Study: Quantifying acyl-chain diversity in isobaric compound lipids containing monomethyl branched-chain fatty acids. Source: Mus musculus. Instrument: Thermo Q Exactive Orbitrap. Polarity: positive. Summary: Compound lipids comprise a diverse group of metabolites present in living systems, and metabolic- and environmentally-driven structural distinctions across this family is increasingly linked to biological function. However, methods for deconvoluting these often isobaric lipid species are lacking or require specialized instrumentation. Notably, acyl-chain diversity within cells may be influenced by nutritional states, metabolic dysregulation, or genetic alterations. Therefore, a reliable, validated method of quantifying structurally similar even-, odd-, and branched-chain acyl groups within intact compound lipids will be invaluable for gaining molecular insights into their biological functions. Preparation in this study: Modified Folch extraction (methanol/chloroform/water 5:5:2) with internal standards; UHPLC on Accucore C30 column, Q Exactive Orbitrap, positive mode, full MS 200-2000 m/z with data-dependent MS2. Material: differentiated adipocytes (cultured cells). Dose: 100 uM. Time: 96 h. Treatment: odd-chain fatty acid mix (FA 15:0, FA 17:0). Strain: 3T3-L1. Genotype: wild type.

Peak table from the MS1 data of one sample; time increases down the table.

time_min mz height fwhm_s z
22.58 822.754 3.0e5 4 -
22.60 738.660 1.5e6 10 1
22.60 752.675 1.4e6 13 1
22.60 703.527 7.8e5 7 1
22.60 760.585 7.1e5 4 1
22.60 732.552 5.3e5 4 1
22.60 577.519 4.6e5 7 1
22.60 746.568 4.3e5 4 -
22.61 1203.336 2.7e6 5 1
22.61 1202.335 2.2e6 6 -
22.61 1229.346 3.1e5 6 1
22.63 661.537 2.7e6 6 1
22.63 383.315 1.3e6 6 1
22.63 836.733 8.2e5 13 1
22.63 740.674 6.9e5 8 1
22.63 841.689 5.1e5 14 1
22.63 743.559 3.9e5 10 1
22.64 727.585 2.1e6 12 1
22.64 750.659 1.4e6 15 1
22.64 726.659 9.6e5 7 1
22.64 551.503 4.9e5 6 1
22.64 677.512 4.4e5 7 1
22.64 768.669 3.1e5 11 -
22.64 786.634 3.0e5 7 1
22.66 698.623 1.4e6 17 1
22.66 794.686 4.4e5 10 1
22.66 824.733 4.2e5 12 1
22.68 760.645 5.0e5 22 -
22.68 848.696 3.3e5 6 1
22.68 717.543 3.2e5 16 -
22.68 826.712 2.8e5 6 1
22.70 694.598 3.6e5 5 1
22.71 760.586 1.2e6 4 1
22.71 774.600 5.6e5 5 -
22.71 822.754 5.0e5 5 1
22.71 668.582 4.9e5 4 -
22.71 746.568 4.9e5 3 -
22.71 788.616 4.8e5 4 -
22.71 732.553 4.7e5 3 -
22.71 654.567 4.6e5 7 1
22.71 820.738 4.2e5 4 -
22.71 850.785 4.1e5 6 1
22.71 890.781 2.9e5 9 -
22.73 701.569 1.9e6 14 1
22.73 549.488 1.2e6 11 1
22.73 862.749 8.9e5 8 1
22.73 547.472 8.4e5 11 1
22.73 864.765 7.9e5 10 1
22.73 869.720 6.1e5 10 1
22.74 843.704 1.1e6 11 1
22.74 838.749 1.0e6 12 1
22.74 867.706 5.8e5 9 1
22.74 866.709 3.2e5 5 -
22.74 804.709 2.8e5 10 -
22.76 753.600 8.8e5 9 1
22.77 636.629 2.0e6 6 1
22.77 621.629 5.2e5 6 1
22.79 618.618 2.6e6 6 1
22.79 658.611 1.0e6 6 1
22.79 722.749 4.0e5 6 1
22.81 786.661 3.4e5 20 1
22.82 1276.354 1.9e6 5 1
22.82 1304.366 4.4e5 6 1
22.82 1303.365 3.1e5 6 -
22.83 236.083 4.0e5 108 -
22.84 675.553 5.1e5 11 1
22.86 670.598 2.9e6 18 1
22.89 535.508 4.2e5 6 1
22.90 607.565 1.1e6 7 1
22.90 647.558 9.1e5 7 1
22.90 640.587 5.8e5 6 1
22.90 465.393 5.5e5 7 1
22.90 369.336 5.0e5 6 1
22.90 866.708 3.2e5 7 -
22.91 757.574 8.9e5 8 1
22.91 642.603 5.2e5 7 1
22.91 561.487 3.4e5 26 -
22.93 850.749 4.2e5 18 1
22.93 341.304 3.1e5 8 1
22.94 808.699 5.1e5 7 1
22.96 782.683 3.0e5 7 1
22.97 731.558 6.8e5 11 -
22.97 774.660 4.9e5 26 -
22.97 780.670 2.8e5 9 1
22.98 437.362 3.7e5 10 1
22.98 439.378 2.8e5 9 1
23.01 857.720 5.1e5 13 1
23.01 852.764 4.5e5 15 1
23.01 732.562 3.3e5 12 -
23.01 878.781 3.3e5 16 1
23.02 563.503 4.4e5 10 1
23.02 876.765 3.2e5 9 1
23.04 767.616 2.7e6 12 1
23.04 1350.373 1.7e6 5 1
23.04 783.591 5.4e5 11 1
23.04 1378.385 4.0e5 6 1
23.05 790.691 1.5e6 13 1
23.05 855.705 3.1e5 18 -
23.08 494.529 4.3e5 6 1
23.10 788.675 2.1e6 19 1
